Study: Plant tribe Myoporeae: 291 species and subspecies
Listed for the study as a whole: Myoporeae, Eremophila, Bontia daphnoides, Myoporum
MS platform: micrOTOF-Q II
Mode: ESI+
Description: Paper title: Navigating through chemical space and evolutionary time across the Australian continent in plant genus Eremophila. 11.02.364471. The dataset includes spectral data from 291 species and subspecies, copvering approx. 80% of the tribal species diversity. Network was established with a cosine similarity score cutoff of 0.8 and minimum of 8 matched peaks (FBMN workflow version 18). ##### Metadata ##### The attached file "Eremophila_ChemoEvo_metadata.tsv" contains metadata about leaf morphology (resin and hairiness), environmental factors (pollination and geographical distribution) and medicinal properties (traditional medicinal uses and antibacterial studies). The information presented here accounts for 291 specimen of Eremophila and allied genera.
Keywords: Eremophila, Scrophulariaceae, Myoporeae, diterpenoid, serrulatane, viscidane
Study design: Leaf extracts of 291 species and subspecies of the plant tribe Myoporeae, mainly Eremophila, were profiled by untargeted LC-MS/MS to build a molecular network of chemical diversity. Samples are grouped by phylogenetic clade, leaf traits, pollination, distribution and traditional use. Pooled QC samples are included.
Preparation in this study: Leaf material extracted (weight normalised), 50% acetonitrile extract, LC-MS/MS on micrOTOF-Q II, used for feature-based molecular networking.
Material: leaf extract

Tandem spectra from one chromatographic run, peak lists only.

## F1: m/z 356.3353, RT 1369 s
62.060 / 999, 63.063 / 30, 67.055 / 35, 69.069 / 50, 71.085 / 253, 81.069 / 113, 83.084 / 83, 85.101 / 226, 95.085 / 199, 96.088 / 25, 97.100 / 97, 99.116 / 41, 109.102 / 94, 111.118 / 33, 123.120 / 54, 338.339 / 189, 339.327 / 274, 340.327 / 84

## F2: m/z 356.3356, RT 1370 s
62.060 / 999, 63.061 / 24, 67.056 / 38, 69.069 / 45, 71.085 / 259, 81.069 / 88, 83.086 / 69, 85.100 / 215, 86.104 / 26, 95.085 / 199, 97.102 / 33, 99.117 / 33, 109.101 / 108, 111.118 / 30, 123.116 / 56, 338.339 / 169, 339.325 / 260, 340.329 / 46

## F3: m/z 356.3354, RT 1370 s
62.059 / 999, 63.063 / 39, 67.052 / 41, 69.068 / 46, 71.085 / 270, 81.069 / 75, 83.085 / 75, 85.101 / 190, 95.085 / 183, 97.102 / 50, 99.116 / 47, 109.101 / 93, 111.117 / 58, 123.114 / 38, 137.133 / 15, 338.341 / 171, 339.324 / 259, 340.326 / 81

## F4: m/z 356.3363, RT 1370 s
62.060 / 999, 63.059 / 32, 67.054 / 34, 69.068 / 51, 71.085 / 268, 81.069 / 90, 83.084 / 100, 85.100 / 247, 95.085 / 181, 97.101 / 74, 99.117 / 44, 109.100 / 68, 111.115 / 37, 123.113 / 62, 137.132 / 29, 338.340 / 179, 339.325 / 253, 340.327 / 49

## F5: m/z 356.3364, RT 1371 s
62.060 / 999, 63.063 / 26, 67.054 / 45, 69.068 / 56, 71.085 / 310, 72.089 / 32, 81.069 / 107, 83.084 / 62, 85.101 / 226, 95.085 / 172, 97.100 / 57, 99.116 / 29, 109.100 / 110, 111.118 / 26, 123.114 / 30, 338.338 / 192, 339.328 / 252, 340.325 / 55

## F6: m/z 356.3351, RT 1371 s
62.060 / 999, 67.053 / 67, 69.069 / 59, 71.085 / 221, 81.069 / 89, 83.084 / 94, 85.100 / 252, 95.085 / 183, 97.102 / 54, 99.119 / 23, 109.101 / 92, 111.119 / 24, 113.132 / 26, 123.116 / 43, 137.132 / 21, 338.339 / 178, 339.326 / 302, 340.331 / 65

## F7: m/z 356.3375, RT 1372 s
62.060 / 999, 67.054 / 43, 69.070 / 44, 71.085 / 253, 72.087 / 24, 81.070 / 109, 83.085 / 90, 85.100 / 263, 95.085 / 196, 97.099 / 66, 99.116 / 52, 109.100 / 71, 111.115 / 28, 123.116 / 54, 127.145 / 27, 338.338 / 215, 339.328 / 248, 340.329 / 53

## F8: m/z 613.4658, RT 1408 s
81.069 / 238, 107.084 / 253, 109.098 / 308, 121.108 / 268, 135.116 / 338, 175.143 / 280, 243.209 / 347, 259.199 / 256, 261.224 / 359, 311.243 / 210, 316.258 / 228, 333.238 / 326, 335.257 / 999, 336.261 / 280, 337.268 / 289, 338.274 / 247, 595.462 / 430, 596.457 / 262

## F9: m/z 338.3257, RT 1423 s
69.069 / 785, 71.085 / 435, 81.069 / 385, 83.086 / 855, 85.099 / 399, 93.071 / 222, 95.086 / 542, 97.064 / 295, 97.100 / 999, 107.085 / 247, 109.099 / 371, 111.080 / 410, 111.115 / 268, 114.088 / 449, 121.102 / 408, 125.096 / 341, 135.115 / 479, 139.110 / 339

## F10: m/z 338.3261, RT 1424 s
69.070 / 540, 71.086 / 275, 81.070 / 348, 83.084 / 999, 85.102 / 249, 86.058 / 275, 93.069 / 254, 95.086 / 486, 97.066 / 326, 97.101 / 773, 100.077 / 451, 107.085 / 250, 111.083 / 232, 111.115 / 378, 114.090 / 263, 121.099 / 320, 135.118 / 359, 149.127 / 240

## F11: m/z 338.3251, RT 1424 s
67.052 / 252, 69.069 / 559, 71.084 / 480, 81.070 / 416, 83.084 / 851, 85.102 / 430, 95.085 / 473, 97.062 / 280, 97.101 / 999, 100.076 / 518, 107.083 / 266, 109.101 / 290, 111.118 / 281, 114.093 / 443, 121.101 / 312, 128.107 / 343, 135.117 / 448, 149.131 / 311

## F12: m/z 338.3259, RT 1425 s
69.070 / 948, 71.085 / 414, 81.068 / 417, 83.084 / 999, 85.100 / 323, 86.057 / 254, 95.086 / 717, 97.062 / 333, 97.101 / 921, 100.075 / 351, 109.099 / 339, 111.080 / 328, 111.116 / 564, 114.092 / 318, 121.099 / 339, 128.107 / 339, 135.115 / 337, 149.131 / 222

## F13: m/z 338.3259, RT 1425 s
69.069 / 746, 71.086 / 243, 81.070 / 584, 83.086 / 999, 85.101 / 253, 95.085 / 545, 97.063 / 269, 97.102 / 787, 100.075 / 487, 109.102 / 266, 111.115 / 514, 114.093 / 390, 121.104 / 245, 123.118 / 263, 128.108 / 281, 135.114 / 322, 139.110 / 292, 149.131 / 306

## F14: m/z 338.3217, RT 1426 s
69.069 / 787, 71.083 / 529, 81.069 / 410, 83.085 / 999, 85.100 / 236, 93.068 / 200, 95.086 / 406, 97.066 / 273, 97.100 / 750, 100.078 / 306, 109.100 / 290, 111.083 / 318, 111.116 / 444, 121.098 / 225, 125.095 / 240, 135.115 / 221, 149.133 / 269, 156.137 / 206

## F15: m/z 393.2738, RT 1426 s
292.199 / 24, 293.186 / 27, 302.175 / 39, 358.237 / 31, 376.259 / 999, 377.260 / 238, 378.299 / 29

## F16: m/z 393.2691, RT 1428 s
275.192 / 31, 376.257 / 999, 377.261 / 414, 378.259 / 40

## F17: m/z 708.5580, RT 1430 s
93.062 / 46, 135.107 / 54, 213.104 / 64, 279.235 / 46, 301.217 / 64, 354.343 / 166, 355.326 / 70, 355.381 / 70, 372.349 / 999, 373.350 / 320, 553.396 / 46, 673.548 / 51, 689.498 / 67, 690.562 / 59

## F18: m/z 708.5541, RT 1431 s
62.057 / 55, 163.161 / 43, 273.226 / 49, 301.220 / 59, 354.335 / 193, 355.337 / 57, 355.398 / 44, 372.340 / 999, 373.348 / 336, 432.274 / 44, 453.290 / 43, 476.973 / 36

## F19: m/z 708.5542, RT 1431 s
199.156 / 34, 273.230 / 41, 337.203 / 29, 354.335 / 150, 355.339 / 59, 372.344 / 999, 373.350 / 237, 374.359 / 39, 483.129 / 36, 658.526 / 31

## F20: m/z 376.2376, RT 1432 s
84.084 / 333, 108.084 / 473, 209.128 / 593, 275.245 / 439, 293.186 / 479, 294.198 / 333, 302.193 / 999, 374.246 / 373

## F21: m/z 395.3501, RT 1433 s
83.090 / 48, 107.082 / 46, 133.101 / 45, 137.123 / 51, 141.164 / 52, 147.118 / 77, 159.119 / 86, 189.172 / 63, 376.252 / 999, 377.263 / 647, 378.266 / 144

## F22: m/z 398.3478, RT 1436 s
62.058 / 112, 71.085 / 97, 85.101 / 60, 86.056 / 84, 93.074 / 54, 104.070 / 203, 107.085 / 58, 109.105 / 60, 121.099 / 93, 135.125 / 90, 163.141 / 65, 203.169 / 93, 338.340 / 999, 339.349 / 121, 339.421 / 71, 340.349 / 87, 356.336 / 109, 357.396 / 77

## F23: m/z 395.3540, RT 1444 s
71.086 / 96, 79.054 / 56, 95.086 / 56, 97.108 / 58, 105.062 / 65, 107.083 / 99, 109.106 / 79, 117.073 / 58, 133.102 / 76, 145.103 / 69, 146.115 / 74, 151.149 / 95, 157.098 / 72, 159.116 / 246, 293.211 / 76, 376.259 / 999, 377.259 / 657, 378.254 / 100

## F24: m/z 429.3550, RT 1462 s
81.069 / 409, 95.085 / 513, 107.084 / 409, 109.100 / 978, 111.113 / 368, 121.112 / 388, 123.114 / 472, 137.133 / 381, 145.112 / 423, 147.120 / 451, 177.158 / 395, 225.164 / 506, 271.203 / 444, 313.267 / 375, 315.321 / 340, 393.342 / 388, 411.353 / 715, 412.369 / 999

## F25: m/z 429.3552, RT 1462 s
81.068 / 397, 85.100 / 415, 95.082 / 500, 107.083 / 379, 109.103 / 337, 111.116 / 433, 113.062 / 367, 121.097 / 457, 123.123 / 349, 133.114 / 361, 159.118 / 614, 175.141 / 530, 185.134 / 427, 271.202 / 337, 295.231 / 391, 393.353 / 505, 411.367 / 999, 411.463 / 403

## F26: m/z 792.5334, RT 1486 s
111.068 / 66, 143.092 / 54, 191.140 / 59, 259.190 / 79, 261.218 / 145, 333.231 / 66, 334.247 / 62, 335.254 / 999, 336.263 / 149, 336.334 / 71, 337.267 / 111, 353.261 / 63, 595.457 / 164, 595.548 / 60, 596.479 / 76, 613.484 / 309, 613.572 / 111, 614.480 / 115

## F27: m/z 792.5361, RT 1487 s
95.084 / 56, 121.095 / 80, 243.216 / 82, 261.213 / 138, 262.220 / 84, 333.233 / 62, 335.255 / 999, 336.255 / 141, 337.273 / 122, 339.282 / 57, 409.333 / 57, 463.301 / 55, 589.375 / 54, 595.466 / 106, 596.473 / 114, 596.535 / 65, 613.488 / 502, 614.464 / 110
